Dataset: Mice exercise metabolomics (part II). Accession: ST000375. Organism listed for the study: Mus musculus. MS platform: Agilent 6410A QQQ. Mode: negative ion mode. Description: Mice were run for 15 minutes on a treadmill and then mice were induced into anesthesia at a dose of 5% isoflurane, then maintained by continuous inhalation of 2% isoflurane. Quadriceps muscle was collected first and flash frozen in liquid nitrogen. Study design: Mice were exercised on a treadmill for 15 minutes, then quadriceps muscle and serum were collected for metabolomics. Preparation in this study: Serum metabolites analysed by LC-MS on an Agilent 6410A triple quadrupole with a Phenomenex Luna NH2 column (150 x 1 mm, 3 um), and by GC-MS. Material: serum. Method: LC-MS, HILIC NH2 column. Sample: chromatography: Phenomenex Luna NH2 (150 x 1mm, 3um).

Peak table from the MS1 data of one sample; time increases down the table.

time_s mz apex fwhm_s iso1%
905 461.274 1.3e3 45 -
905 290.909 1.1e3 20 -
905 136.898 1.1e3 9 -
905 115.083 8.7e2 9 -
905 515.292 8.0e2 12 -
906 201.807 1.0e3 27 -
907 257.823 1.9e3 41 -
907 193.059 9.3e2 7 -
907 257.930 7.8e2 11 -
908 209.069 9.4e2 25 -
908 417.073 8.1e2 46 -
908 581.373 7.7e2 55 -
909 134.868 1.2e3 22 -
909 212.938 9.8e2 17 -
909 274.887 8.0e2 9 -
910 489.283 1.4e3 26 -
910 256.239 9.8e2 18 -
910 164.840 9.7e2 6 -
910 199.177 7.2e2 5 -
911 274.881 9.9e2 36 -
911 337.904 8.9e2 48 -
912 136.939 2.1e3 75 -
912 268.904 1.6e3 54 -
913 173.964 1.4e3 19 -
913 132.873 1.0e3 9 -
913 880.023 9.2e2 57 -
915 311.912 1.1e3 62 -
917 501.268 1.2e3 81 -
918 635.358 1.5e3 65 -
918 248.049 1.0e3 16 -
919 339.040 1.2e3 6 -
919 164.843 1.1e3 7 -
919 365.897 7.2e2 7 -
920 174.958 1.3e3 8 -
920 176.048 1.0e3 6 -
920 335.905 9.3e2 23 -
920 365.892 8.7e2 69 -
920 170.835 7.4e2 14 -
920 463.272 7.2e2 30 -
921 274.056 1.2e3 39 -
921 259.926 7.7e2 8 -
922 261.059 1.5e3 8 -
922 164.837 1.0e3 8 -
922 250.987 9.1e2 10 -
923 132.870 9.5e2 37 -
924 314.907 1.1e3 5 -
925 477.269 7.2e2 29 -
926 170.840 9.3e2 11 -
926 505.282 8.7e2 10 -
926 637.353 7.4e2 73 -
927 270.940 1.2e3 12 -
928 248.053 9.1e2 7 -
929 330.927 1.5e3 7 -
929 221.847 1.1e3 82 -
930 503.275 1.5e3 11 -
930 431.234 1.3e3 10 -
930 209.068 8.9e2 10 -
931 196.910 1.7e3 8 -
931 313.911 8.3e2 20 -
932 488.963 9.8e2 6 -
932 274.881 9.6e2 18 -
932 380.976 7.7e2 7 -
933 161.846 1.6e3 30 -
933 343.216 1.6e3 10 -
933 339.038 1.2e3 20 -
933 256.241 1.1e3 9 -
933 263.058 9.4e2 36 -
933 116.932 9.0e2 33 -
934 330.923 1.7e3 41 -
934 489.280 1.5e3 29 -
934 299.822 1.3e3 56 -
934 143.110 1.2e3 53 -
934 259.819 9.4e2 73 -
934 519.275 7.9e2 77 -
934 345.091 7.3e2 18 -
935 325.023 1.9e3 37 -
935 438.969 1.3e3 9 -
935 444.241 8.5e2 20 -
935 227.205 7.6e2 15 -
936 174.962 1.8e3 13 -
936 438.964 1.2e3 9 -
936 290.914 1.2e3 24 -
936 517.276 7.5e2 14 -
937 314.913 1.0e3 20 -
938 366.890 1.8e3 94 -
938 315.183 1.3e3 10 -
939 283.270 2.1e3 10 -
939 136.894 1.3e3 63 -
939 289.911 1.3e3 27 -
939 337.901 9.8e2 13 -
939 513.296 8.3e2 25 -
939 284.270 7.2e2 15 -
940 212.936 1.1e3 23 -
941 115.079 1.1e3 64 -
941 461.277 1.0e3 19 -
941 351.185 9.9e2 12 -
941 208.072 9.7e2 22 -
941 177.042 8.0e2 21 -
941 335.909 7.7e2 10 -
942 388.980 1.4e3 11 -
943 388.972 1.7e3 14 -
943 136.893 1.3e3 9 -
943 195.037 1.1e3 22 -
943 211.936 1.1e3 35 -
943 172.837 9.0e2 18 -
944 255.826 2.3e3 57 -
944 272.887 2.2e3 28 -
944 366.887 1.8e3 7 31
944 196.906 1.6e3 39 -
944 261.060 1.5e3 22 -
944 339.033 1.3e3 6 -
944 209.068 9.6e2 13 -
944 417.074 9.1e2 26 -
944 121.031 7.5e2 33 -
945 290.909 1.0e3 12 -
945 445.293 9.9e2 8 -
946 309.105 1.7e3 6 -
946 248.047 1.0e3 16 -
947 311.909 1.1e3 14 -
947 505.277 7.8e2 34 -
948 503.279 1.9e3 101 -
948 143.110 1.4e3 16 -
948 335.800 7.4e2 31 -
948 460.242 7.2e2 32 -
949 212.931 1.0e3 9 -
949 193.056 9.4e2 25 -
949 515.284 8.3e2 39 -
950 176.049 1.5e3 29 -
950 171.140 1.3e3 14 -
950 274.886 1.1e3 33 -
951 214.916 1.9e3 31 -
951 285.102 1.7e3 43 -
951 263.113 1.6e3 7 -
951 173.960 1.5e3 37 -
951 174.958 1.2e3 16 -
951 221.844 1.1e3 7 -
951 257.926 1.0e3 15 -
951 313.906 7.6e2 8 -
952 250.984 1.6e3 24 -
952 339.036 1.4e3 18 -
952 396.869 1.1e3 40 -
952 233.106 9.6e2 16 -
953 338.975 1.6e3 15 -
953 299.828 1.3e3 6 -
953 171.144 9.5e2 6 -
953 164.842 8.6e2 7 -
953 230.990 7.8e2 17 -
953 442.872 7.4e2 57 -
954 299.823 1.4e3 26 -
954 198.956 7.9e2 19 -
955 249.041 2.2e3 13 -
955 337.907 9.4e2 7 -
955 289.111 8.4e2 13 -
955 155.951 7.2e2 9 -
956 136.895 1.3e3 11 -
956 477.267 8.0e2 34 -
957 136.942 1.9e3 6 -
958 161.847 1.6e3 10 -
958 275.116 7.3e2 12 -
958 447.279 7.2e2 18 -
959 189.076 1.2e3 5 -
959 339.043 1.1e3 7 -
960 261.067 1.6e3 21 -
960 205.074 1.5e3 9 -
960 176.052 1.4e3 13 -
960 219.090 1.2e3 7 -
960 243.163 1.1e3 10 -
960 174.060 8.6e2 22 -
961 297.826 1.9e3 62 -
961 225.071 1.7e3 3 -
961 174.960 1.4e3 5 -
961 325.171 1.1e3 11 -
961 59.018 8.1e2 29 -
961 129.094 7.5e2 12 -
961 159.069 7.2e2 7 -
962 157.126 2.0e3 47 -
962 130.995 1.2e3 8 -
962 345.095 8.1e2 11 -
963 196.910 1.3e3 15 -
963 311.913 1.0e3 9 -
963 257.931 8.7e2 12 -
964 366.891 1.5e3 5 -
964 143.114 1.3e3 12 -
964 152.994 9.5e2 5 -
964 444.248 8.7e2 9 -
965 177.049 1.5e3 10 -
965 115.083 1.3e3 25 -
965 221.853 1.2e3 12 -
965 256.246 9.8e2 9 -
965 164.846 9.2e2 13 -
965 170.843 7.6e2 13 -
967 503.285 1.5e3 17 -
967 131.003 1.3e3 13 -
967 449.295 9.4e2 74 -
967 696.113 7.9e2 7 -
969 198.965 1.2e3 14 -
969 488.294 8.7e2 14 -
970 257.830 2.2e3 9 -
970 279.047 1.7e3 7 -
970 136.034 1.5e3 9 -
970 219.857 1.3e3 7 -
970 313.983 1.2e3 9 -
970 240.016 1.2e3 8 -
971 517.287 7.7e2 7 -
972 255.833 1.9e3 10 -
973 505.288 7.6e2 19 -
974 585.084 2.1e3 7 29
974 489.285 1.4e3 36 -
975 129.028 1.2e3 9 -
975 310.912 1.1e3 5 -
975 335.914 7.4e2 19 -
976 283.275 2.3e3 10 -
976 209.945 1.4e3 10 -
976 433.303 1.4e3 21 -
976 168.990 1.0e3 10 -
976 211.941 8.5e2 5 -
977 250.992 8.4e2 8 -
978 312.916 1.8e3 22 -
978 230.020 1.6e3 8 -
978 462.951 1.6e3 11 -
978 174.960 1.5e3 9 -
978 330.931 1.3e3 8 -
978 459.041 1.3e3 6 -
978 193.059 1.1e3 29 -
979 404.943 2.1e3 6 -
979 270.968 1.8e3 6 -
979 234.926 1.6e3 11 -
979 172.015 1.2e3 5 -
979 292.897 1.2e3 11 -
979 78.964 1.1e3 5 -
979 444.245 1.0e3 68 -
979 199.000 1.0e3 5 -
979 344.982 8.0e2 8 -
980 385.971 1.0e3 8 -
980 482.924 7.7e2 5 -
980 290.939 7.7e2 8 -
980 263.058 7.4e2 16 -
981 134.900 2.0e3 17 -
981 431.041 1.9e3 5 -
981 501.270 1.2e3 49 -
981 489.047 1.1e3 7 -
981 480.968 1.0e3 6 -
981 437.068 9.3e2 6 -
982 316.984 1.9e3 12 -
982 519.057 1.3e3 6 -
982 525.080 1.2e3 5 -
982 121.037 9.8e2 18 -
982 323.005 9.1e2 7 -
982 417.077 7.4e2 25 -
982 188.061 7.3e2 15 -
983 337.006 1.6e3 7 -
983 549.066 1.4e3 8 -
983 259.824 7.7e2 10 -
983 248.053 7.6e2 14 -
984 421.004 1.8e3 6 -
984 346.996 1.4e3 9 -
984 145.019 9.6e2 7 -
985 388.973 2.1e3 8 -
985 356.996 1.4e3 7 -
985 310.994 1.2e3 7 -
985 255.095 9.6e2 10 -
985 241.013 9.3e2 7 -
985 176.901 8.0e2 31 -
985 130.997 7.2e2 11 -
986 357.002 1.0e3 12 -
986 177.048 8.8e2 11 -
986 221.851 8.8e2 9 -
987 272.890 2.2e3 16 -
987 314.971 1.8e3 12 -
987 455.100 1.0e3 12 -
988 782.138 1.3e3 8 37
988 195.914 8.6e2 15 -
989 259.927 9.4e2 9 -
989 118.947 9.0e2 8 -
990 365.936 2.1e3 7 -
990 426.892 9.9e2 10 -
990 419.058 7.4e2 7 -
991 444.908 2.2e3 8 28
991 325.026 1.4e3 9 -
991 88.993 1.4e3 4 -
991 197.965 1.3e3 9 -
991 405.035 9.7e2 7 -
991 447.275 8.5e2 40 -
992 192.966 7.3e2 6 -
993 143.112 1.2e3 7 -
993 501.273 9.6e2 11 -
993 314.912 8.6e2 18 -
993 332.916 8.4e2 17 -
993 221.848 8.4e2 11 -
993 170.835 7.8e2 22 -
993 477.266 7.6e2 12 -
994 195.816 1.8e3 4 -
994 299.824 1.8e3 10 -
994 173.962 1.2e3 26 -
994 268.910 1.1e3 5 -
994 171.142 1.0e3 9 -
994 335.906 9.4e2 30 -
994 199.174 8.0e2 17 -
994 209.072 7.6e2 15 -
996 337.905 8.9e2 18 -
996 156.948 7.6e2 25 -
997 283.269 2.2e3 58 -
997 297.827 2.2e3 16 -
997 214.919 2.0e3 39 -
997 134.895 1.3e3 4 -
997 250.982 9.9e2 6 -
997 212.935 9.3e2 13 -
997 352.861 7.9e2 36 -
998 196.908 1.3e3 14 -
998 143.110 1.1e3 5 -
998 289.911 1.0e3 15 -
998 290.913 9.8e2 8 -
998 136.895 7.9e2 26 -
998 335.801 7.5e2 11 -
998 274.886 7.5e2 8 -
999 199.808 1.6e3 22 -
999 211.935 1.2e3 8 -
999 208.074 1.1e3 71 -
1000 259.923 8.4e2 20 -
1001 157.127 2.1e3 20 -
1001 270.946 1.1e3 4 -
1003 134.897 1.8e3 8 -
1003 477.270 9.7e2 8 -
1004 419.038 1.8e3 10 -
1004 406.020 1.4e3 12 -
1004 421.034 1.1e3 7 -
1004 368.043 1.0e3 7 -
1004 177.045 9.6e2 15 -
1005 162.841 1.9e3 18 -
1005 517.032 1.8e3 6 -
1005 693.120 1.6e3 6 -
1005 708.142 1.5e3 6 -
1005 406.016 1.5e3 10 -
1005 439.056 1.4e3 9 -
1005 579.993 1.4e3 7 35
1005 595.011 9.3e2 6 -
1006 134.049 8.6e2 5 -
1008 143.110 1.2e3 18 -
1008 637.359 7.3e2 12 -
1009 115.079 9.2e2 17 -
1010 211.936 1.2e3 12 -
1010 505.275 8.7e2 7 -
1010 477.274 7.6e2 6 -
1011 162.844 2.0e3 22 -
1011 196.911 1.6e3 14 -
1011 290.917 9.2e2 8 -
1011 221.849 8.9e2 8 -
1011 172.838 7.3e2 14 -
1012 157.125 1.6e3 12 -
1012 173.960 1.5e3 16 -
1012 270.937 9.9e2 9 -
1012 248.046 8.6e2 13 -
1013 489.281 1.7e3 27 -
1013 396.869 1.3e3 35 -
1013 193.062 9.1e2 14 -
1013 177.041 8.5e2 10 -
1013 248.050 7.7e2 16 -
1013 313.912 7.3e2 26 -
1014 503.278 1.8e3 34 -
1014 285.100 1.1e3 6 -
1014 365.894 8.2e2 21 -
1014 293.893 7.3e2 10 -
1015 250.985 1.1e3 22 -
1015 195.036 9.3e2 49 -
1015 274.057 8.0e2 23 -
1016 274.884 8.7e2 8 -
1017 339.037 1.2e3 61 -
1017 161.846 9.5e2 35 -
1017 345.092 7.2e2 39 -
1019 325.024 1.8e3 31 -
1019 112.941 1.3e3 9 -
1019 221.846 1.1e3 70 -
1019 461.277 1.1e3 59 -
1019 327.019 7.8e2 24 -
1020 261.065 1.2e3 8 -
1020 115.083 1.0e3 16 -
1020 333.805 7.5e2 19 -
1021 433.299 1.7e3 49 -
1021 143.112 1.3e3 47 -
1021 256.241 1.0e3 24 -
1021 880.022 9.9e2 135 -
1021 164.839 9.4e2 36 -
1022 212.937 9.6e2 12 -
1022 209.071 9.0e2 11 -
1022 350.865 7.5e2 28 -
1024 194.914 1.9e3 9 -
1025 806.991 8.7e2 55 -
1025 199.173 7.3e2 30 -
1026 257.825 2.2e3 28 -
1026 199.808 1.9e3 72 -
1026 503.280 1.6e3 9 -
1026 173.963 1.4e3 26 -
1027 174.958 1.8e3 15 -
1027 289.915 1.4e3 59 -
1027 488.286 1.1e3 74 -
1027 515.283 8.2e2 45 49
1028 325.018 1.7e3 9 -
1028 250.981 1.3e3 14 -
1028 133.012 9.7e2 25 -
1028 661.375 7.3e2 73 -
